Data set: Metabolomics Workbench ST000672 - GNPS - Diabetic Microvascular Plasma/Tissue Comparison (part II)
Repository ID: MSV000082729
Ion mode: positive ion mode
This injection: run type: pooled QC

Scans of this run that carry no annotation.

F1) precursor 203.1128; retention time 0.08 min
[60.0441,86] [82.9968,1000] [101.0061,812] [101.0264,83] [101.9418,112] [101.9497,49] [101.9656,56] [118.0827,120] [123.0740,54] [126.9587,93] [128.9455,125] [142.9721,66] [143.0075,165] [143.0303,99] [143.0486,710] [184.0231,75] [186.1094,151]

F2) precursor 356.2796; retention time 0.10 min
[59.0686,49] [69.0394,71] [88.1134,196] [102.1297,65] [121.0597,271] [133.0889,179] [142.0763,77] [165.0906,144] [195.0745,90] [227.1263,1000] [229.9309,65] [235.9169,66] [249.1926,304] [253.1431,358] [256.9635,240] [260.9393,35] [295.9154,147] [303.1826,149] [322.2239,154] [339.2599,39] [339.2768,79] [356.2761,869]

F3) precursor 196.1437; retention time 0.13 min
[69.9564,107] [71.9393,143] [73.0248,82] [95.0213,62] [109.0244,76] [112.0441,450] [113.0659,58] [113.9462,1000] [131.9616,105] [137.0608,86] [138.0892,64] [154.0907,346] [154.9697,825] [154.9921,68] [178.0735,49] [179.0787,49] [179.0970,183]

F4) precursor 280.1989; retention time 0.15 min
[88.1155,106] [98.9763,1000] [99.9785,241] [121.0255,76] [126.0890,69] [137.0349,123] [149.0246,275] [150.0277,335] [158.9956,400] [159.0334,352] [159.9985,360] [160.0346,348] [169.1062,70] [179.1186,102] [196.1110,88] [197.0905,118] [201.0470,173] [202.0486,405] [219.0538,144] [219.0883,204] [220.0600,244] [220.0927,184] [221.1302,173] [222.1556,91] [238.1556,351] [252.1669,82] [263.1519,164] [280.2003,912]

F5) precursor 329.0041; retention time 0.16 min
[59.0639,74] [80.9751,79] [88.1145,82] [98.9850,1000] [102.1310,86] [174.9922,521] [176.9902,432] [183.0591,86] [228.1110,64] [251.0026,358] [252.9966,639] [268.9581,35] [292.8557,55] [294.2180,91] [312.1555,56] [312.1992,75] [329.0036,936]

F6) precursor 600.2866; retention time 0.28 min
[73.0291,139] [89.0562,590] [102.0635,114] [124.0770,152] [131.0645,119] [133.0804,879] [146.0872,111] [155.0890,88] [168.0988,86] [175.0885,84] [177.1044,741] [199.1162,107] [221.1306,477] [265.1529,169] [309.1815,153] [371.2108,118] [415.2328,1000] [459.2708,91] [476.2827,82] [503.2907,116] [525.2800,97] [591.3183,161] [596.9879,104] [597.8641,86] [598.5299,219] [598.6274,202] [598.6685,104] [598.7172,115]

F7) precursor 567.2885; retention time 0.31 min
[111.0441,109] [155.0701,536] [173.0805,521] [174.0819,37] [199.0957,78] [208.1004,85] [217.1065,1000] [218.1079,40] [261.1327,182] [316.1511,107] [345.1590,139] [389.1804,274] [424.2007,85] [433.2073,660] [434.2112,70] [477.2320,331] [486.2431,39] [494.7542,103] [532.2517,95] [532.2692,43] [532.7628,43] [549.7679,227] [550.2562,48] [550.2812,95] [558.7755,230] [559.2716,56] [561.3551,61] [567.2846,942]

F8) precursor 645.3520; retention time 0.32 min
[111.0442,40] [155.0699,177] [156.0777,41] [173.0822,157] [174.0878,39] [217.1052,204] [218.1103,54] [261.1332,101] [283.1623,72] [305.1584,69] [346.1539,43] [349.1870,50] [389.1979,52] [390.1844,143] [393.2024,66] [394.2130,76] [433.2085,228] [434.2042,41] [477.2246,65] [478.2447,40] [500.2885,71] [566.2889,55] [585.1720,40] [610.2569,82] [610.3021,140] [628.3196,147] [628.3397,42] [645.3557,1000]

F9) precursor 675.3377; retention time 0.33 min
[111.0439,52] [155.0700,254] [173.0802,190] [199.0953,32] [208.1010,29] [217.1062,389] [261.1333,91] [316.1524,62] [345.1536,62] [389.1813,206] [424.2021,71] [433.2066,512] [434.2143,70] [477.2324,140] [532.2575,31] [539.2715,43] [561.2558,60] [605.2813,124] [635.8050,28] [640.2899,37] [649.2996,267] [650.3137,36] [657.8219,147] [658.2549,31] [658.3229,69] [666.8261,110] [667.3282,52] [675.3334,1000]

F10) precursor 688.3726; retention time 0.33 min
[111.0465,15] [155.0708,78] [173.0799,74] [217.1080,72] [239.1436,12] [261.1331,55] [305.1602,19] [349.1763,23] [349.1928,13] [389.1782,76] [393.2119,19] [433.2051,85] [434.2142,19] [437.2350,42] [477.2307,60] [478.2287,16] [503.2905,16] [521.2604,34] [565.2816,33] [609.3120,30] [649.3078,15] [650.3174,12] [653.3348,137] [670.2760,19] [671.3425,124] [680.3529,18] [686.1927,14] [688.3710,1000]

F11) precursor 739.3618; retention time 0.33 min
[111.0436,40] [155.0692,146] [173.0802,207] [217.1070,257] [261.1259,47] [316.1494,59] [345.1551,76] [371.1685,96] [389.1805,148] [390.1704,52] [424.2089,41] [433.2082,400] [434.1972,73] [455.2210,43] [477.2346,102] [550.2538,45] [561.2610,86] [605.2790,113] [649.3136,201] [666.8083,60] [693.3146,61] [704.2906,79] [721.8475,45] [722.3002,54] [722.3273,107] [731.3318,94] [734.0198,63] [739.3593,1000]

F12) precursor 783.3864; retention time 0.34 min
[155.0701,97] [173.0815,90] [217.1069,176] [261.1332,56] [345.1555,33] [371.1708,30] [389.1758,123] [424.2011,45] [433.2063,403] [434.2113,27] [477.2348,68] [532.2463,34] [561.2509,40] [605.2765,60] [640.2896,27] [640.8058,23] [649.3021,171] [650.3248,32] [693.3373,76] [748.3666,33] [755.3727,30] [765.8687,84] [766.3672,74] [772.4042,24] [774.8860,49] [775.3718,45] [777.3611,36] [783.3856,1000]

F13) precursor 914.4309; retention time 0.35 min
[89.0636,218] [155.0707,115] [155.0795,173] [173.0890,182] [356.9561,175] [433.1979,289] [455.2032,99] [477.1861,303] [477.2415,303] [506.7827,312] [734.3009,501] [766.8732,512] [832.3702,1000] [865.6951,136] [879.4221,685] [884.8990,137] [905.9260,417] [906.3818,835] [908.4864,139] [911.5733,419]

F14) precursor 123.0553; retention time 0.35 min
[53.0393,161] [78.0311,407] [79.0383,32] [80.0477,1000] [96.0414,63] [106.0240,76]

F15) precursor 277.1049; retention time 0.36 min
[96.9229,36] [112.8956,789] [136.9377,49] [157.0170,28] [195.0326,27] [216.9882,42] [242.1457,24] [259.1367,35] [277.1021,1000]

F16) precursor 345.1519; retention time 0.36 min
[98.9202,157] [104.9920,190] [112.8964,81] [120.9310,44] [120.9668,54] [129.0693,46] [136.9772,144] [149.0275,55] [174.0365,754] [175.0453,194] [176.0510,73] [181.0097,61] [188.0536,64] [213.0491,101] [215.0555,74] [247.0361,48] [258.9337,102] [262.9269,454] [262.9828,1000] [263.0476,152] [263.0682,115] [271.0942,211] [285.1307,68] [300.9865,92] [328.0705,73] [328.0942,59] [328.1938,55]

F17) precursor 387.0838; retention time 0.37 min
[103.0522,16] [107.0499,25] [112.8967,11] [138.9364,12] [139.0215,122] [155.0187,15] [166.0302,10] [167.0156,24] [178.0767,46] [183.0125,16] [187.0222,13] [193.1012,74] [206.9803,47] [212.0280,13] [222.9404,13] [223.0892,10] [271.0893,22] [286.0913,22] [288.9806,22] [289.0818,38] [304.9536,14] [305.0176,16] [305.0573,26] [305.1339,17] [306.1056,20] [350.0504,66] [370.0518,17] [387.0818,1000]

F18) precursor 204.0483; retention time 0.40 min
[77.0364,53] [78.0443,128] [103.0507,173] [104.0583,572] [187.0138,1000]

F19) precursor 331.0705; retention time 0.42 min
[98.9856,9] [104.9945,11] [123.0801,13] [137.0477,8] [149.0261,16] [166.9518,9] [174.0383,13] [232.9993,16] [233.0505,11] [233.0812,9] [248.9427,44] [249.0216,18] [249.0852,19] [249.1053,11] [252.9991,8] [270.9465,44] [271.1045,23] [271.1663,22] [286.9954,8] [287.0992,8] [296.1583,8] [296.1923,8] [296.2263,18] [313.2075,11] [313.2475,8] [314.1474,49] [314.1949,8] [331.0714,1000]

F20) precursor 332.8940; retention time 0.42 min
[136.9398,1000] [234.9174,873] [251.0994,33] [251.1066,49] [251.1292,130] [259.1225,213] [270.9362,34] [315.1786,46] [315.1968,73] [332.8957,628]

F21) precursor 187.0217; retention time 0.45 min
[58.0727,20] [77.0424,284] [78.0481,372] [95.0843,50] [97.0632,25] [103.0566,386] [104.0636,497] [110.0659,27] [112.1014,123] [123.0825,86] [123.1209,57] [127.0832,146] [151.1510,127] [158.0927,33] [187.0231,1000]

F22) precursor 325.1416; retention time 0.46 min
[59.0627,199] [115.0785,223] [123.0442,518] [123.0805,403] [126.0994,175] [137.0536,243] [163.1197,265] [169.0888,202] [178.8680,139] [181.1014,209] [183.0687,421] [195.0398,217] [195.0932,326] [195.1073,419] [209.0598,413] [209.0904,150] [226.1883,312] [238.1478,240] [251.1031,329] [265.0653,169] [265.0862,676] [265.1090,422] [265.1366,338] [289.1797,397] [289.2165,176] [307.1361,1000] [307.1846,818] [308.2679,729]

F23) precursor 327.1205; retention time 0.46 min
[59.0616,114] [80.9758,133] [95.0471,115] [98.9880,1000] [123.0780,131] [139.0169,139] [147.1392,108] [149.0949,144] [152.0664,346] [153.0244,329] [153.0915,146] [154.0376,147] [156.0523,369] [171.1099,116] [174.9933,900] [181.1214,159] [197.0632,608] [197.1120,166] [215.0314,520] [250.9902,141] [251.0016,525] [253.0790,141] [267.1103,145] [267.1517,411] [309.0813,156] [309.2029,624] [309.2361,702] [310.2069,208]

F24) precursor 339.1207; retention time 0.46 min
[98.9797,49] [111.0803,30] [112.8988,79] [123.0858,47] [125.0879,32] [147.1149,34] [153.0336,26] [153.0946,26] [153.1383,26] [158.9970,49] [194.0923,30] [209.0646,138] [209.0816,67] [251.0316,34] [265.0895,35] [276.1338,35] [278.9624,35] [279.0497,35] [279.0769,47] [279.1158,95] [293.1592,24] [297.1541,37] [303.1911,55] [311.0957,25] [321.1939,25] [321.2166,63] [321.2445,63] [339.1212,1000]

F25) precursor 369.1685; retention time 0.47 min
[88.1109,6] [109.0679,10] [136.0261,11] [137.0916,13] [179.1012,9] [187.1484,13] [196.0992,10] [203.1417,10] [237.1088,14] [239.1278,30] [253.0870,15] [268.0795,7] [271.1798,15] [291.1387,12] [295.1029,8] [309.0751,24] [309.1215,6] [309.1442,44] [309.2081,16] [311.1498,16] [311.1903,16] [351.1793,6] [351.2237,13] [352.2442,30] [369.1734,1000]

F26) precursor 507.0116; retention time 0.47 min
[108.0862,7] [130.1560,20] [132.1414,70] [151.1198,6] [187.1003,96] [189.0907,17] [195.0353,9] [276.3156,7] [285.0712,36] [285.0797,19] [287.0698,29] [291.1387,11] [306.1367,16] [397.0285,22] [397.0508,81] [490.3191,10] [507.0138,1000]

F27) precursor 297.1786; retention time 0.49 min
[57.0733,37] [120.0920,27] [121.1003,43] [123.0830,44] [123.1142,25] [127.0894,47] [137.0972,25] [141.0869,35] [150.0268,38] [162.1296,22] [195.1087,29] [196.0967,143] [214.1596,26] [221.1475,36] [237.0965,38] [237.1644,62] [253.1048,22] [253.1564,22] [253.1864,69] [255.1489,45] [267.1350,23] [278.0308,23] [279.1413,38] [279.1536,35] [279.1906,118] [279.2359,35] [280.0065,23] [297.1791,1000]

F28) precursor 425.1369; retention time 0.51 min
[193.0854,10] [239.1484,6] [240.1537,8] [265.0721,5] [268.0813,9] [305.0938,9] [347.1474,14] [367.1695,6] [379.1658,6] [390.2722,8] [407.0105,7] [407.2625,8] [408.2487,24] [425.1402,1000]

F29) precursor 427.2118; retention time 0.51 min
[59.0644,171] [100.1128,532] [141.0938,132] [181.0880,349] [185.1187,202] [195.1027,155] [221.1128,165] [221.1370,220] [255.1297,296] [266.0910,302] [284.0656,187] [295.1246,255] [308.1414,390] [322.9757,200] [322.9922,133] [340.2122,205] [365.0779,212] [367.0443,284] [367.1600,497] [367.1776,142] [367.2203,213] [371.1330,595] [371.1438,738] [371.1611,750] [409.2685,1000] [409.3088,300] [410.2219,751] [410.2502,225]

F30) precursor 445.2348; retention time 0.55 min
[59.0639,180] [88.1082,11] [133.0623,13] [139.0680,13] [181.1264,8] [195.0109,12] [219.1824,17] [225.1909,17] [255.0343,9] [260.1538,18] [325.1096,75] [325.1408,56] [343.1006,10] [385.1189,39] [385.1577,11] [385.1821,33] [401.2086,6] [428.2264,18] [428.2640,35] [428.3198,35] [445.2305,1000]

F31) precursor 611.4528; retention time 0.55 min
[219.1737,325] [376.2589,662] [611.4526,1000]

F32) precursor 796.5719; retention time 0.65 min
[376.2598,501] [393.2874,68] [398.2417,36] [421.3167,1000] [761.4902,32] [779.4985,64]

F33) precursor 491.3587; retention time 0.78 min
[100.1141,34] [207.1126,24] [224.1413,25] [308.1984,207] [320.9198,24] [374.2430,157] [392.2557,623] [430.8834,53] [431.1836,22] [491.3559,1000]

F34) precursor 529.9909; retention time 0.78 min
[83.0900,134] [100.1134,1000] [102.1300,317] [174.8567,41] [397.0798,62] [529.9876,747]

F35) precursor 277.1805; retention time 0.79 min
[84.0846,30] [98.9756,325] [105.0349,33] [125.1039,12] [137.0554,75] [137.0678,25] [157.0175,224] [158.9996,88] [165.0510,215] [165.0620,97] [171.0824,56] [175.1208,43] [189.1281,59] [193.1167,134] [199.0344,15] [216.9474,63] [217.0769,32] [217.1237,87] [221.1166,374] [259.1927,52] [277.1775,1000]

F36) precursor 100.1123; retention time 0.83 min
[53.0443,64] [54.8936,38] [55.0581,1000] [58.0714,36] [83.0873,969] [100.1139,949]

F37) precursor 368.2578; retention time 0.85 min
[88.0777,34] [88.1134,1000] [119.0857,178] [186.0936,33] [215.0954,53] [227.1492,59] [278.1273,40] [279.1272,60] [281.1022,30] [309.2193,74] [332.3055,33] [333.1833,33] [333.2780,44] [350.2938,67] [350.3018,45] [351.1897,244] [351.2201,68] [351.2581,118] [351.2804,68] [368.2622,608]

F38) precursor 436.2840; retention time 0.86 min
[55.0580,17] [59.0637,20] [88.1136,442] [100.1126,126] [100.1260,26] [149.0222,40] [349.1937,39] [419.3250,32] [436.2785,1000]

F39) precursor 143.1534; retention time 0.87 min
[59.0629,108] [60.0476,7] [84.0827,75] [101.1090,104] [102.0943,13] [125.1074,13] [143.1549,1000]

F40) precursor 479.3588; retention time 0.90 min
[59.0664,20] [88.1138,184] [89.1195,12] [100.1146,39] [102.1279,33] [123.0800,14] [216.9497,14] [392.2593,58] [419.2004,67] [461.2845,10] [462.3307,13] [479.3591,1000]

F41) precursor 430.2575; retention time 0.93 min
[57.0730,25] [88.1130,833] [102.1261,58] [133.0848,29] [377.3116,48] [413.2795,102] [413.3122,51] [421.2899,102] [421.7926,128] [430.2617,1000]

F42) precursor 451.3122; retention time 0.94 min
[57.0734,80] [59.0643,24] [89.0640,67] [113.1305,11] [119.0819,17] [121.0667,64] [133.0848,68] [133.0988,41] [155.0743,19] [177.1098,55] [209.1087,15] [233.2021,31] [247.2044,24] [253.1633,33] [265.1630,25] [277.1960,34] [277.2209,90] [293.2074,35] [341.1828,38] [386.7306,81] [387.2377,61] [407.1416,21] [415.2699,94] [433.2909,43] [434.2315,21] [442.8027,251] [442.8250,32] [451.3127,1000]

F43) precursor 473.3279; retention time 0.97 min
[57.0724,19] [89.0584,32] [89.0713,23] [119.0482,13] [121.0615,24] [133.0883,81] [147.0795,37] [177.1148,63] [195.1252,9] [221.1405,18] [233.1871,37] [277.2177,39] [408.7615,50] [459.2933,53] [464.7982,40] [464.8170,231] [473.3292,1000]

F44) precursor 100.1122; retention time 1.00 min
[55.0580,1000] [83.0879,736] [100.1143,741]

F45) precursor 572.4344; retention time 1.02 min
[268.0816,154] [269.0838,65] [270.0766,81] [273.2597,38] [555.1622,1000] [555.4163,67] [572.4329,375]

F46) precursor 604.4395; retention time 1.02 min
[57.0761,6] [88.1170,6] [121.0675,7] [133.0833,11] [177.1100,8] [182.0788,9] [184.0773,14] [272.2586,52] [277.2176,32] [321.2466,8] [441.3236,18] [469.1048,14] [559.3660,10] [559.3994,65] [587.1934,105] [604.4388,1000]

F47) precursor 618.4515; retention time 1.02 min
[175.1068,69] [272.2557,389] [377.0331,102] [435.2723,519] [483.1267,547] [495.1335,291] [523.1653,60] [558.1577,278] [558.2167,124] [559.2473,341] [559.2668,341] [559.3060,186] [583.3826,190] [600.2981,128] [601.2179,1000] [601.2408,193] [601.3049,128]

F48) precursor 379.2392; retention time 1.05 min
[59.0649,239] [88.1144,97] [101.1128,130] [154.9696,64] [172.9525,136] [196.9424,218] [198.9622,146] [214.9555,1000] [214.9843,76] [254.1474,83] [256.9627,124] [257.0007,448] [258.9456,125] [258.9729,42] [296.1725,223] [296.1980,45] [318.9962,185] [321.2425,46] [322.9079,186] [379.2447,655]

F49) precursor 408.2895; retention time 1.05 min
[88.1129,1000] [99.0485,31] [123.0777,51] [149.0259,409] [184.0744,62] [191.0961,85] [197.0893,43] [261.1420,74] [321.2336,55] [324.1938,83] [391.2094,121] [391.2798,182] [391.3053,91]

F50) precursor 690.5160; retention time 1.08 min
[88.1136,88] [132.1380,41] [184.0727,139] [219.1766,44] [272.2588,9] [419.2533,27] [630.2668,16] [646.2931,8] [672.3699,102] [690.5140,1000]

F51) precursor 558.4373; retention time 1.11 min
[88.1135,157] [132.1385,10] [372.2268,12] [439.2191,19] [498.2319,10] [499.2128,57] [558.4353,1000]
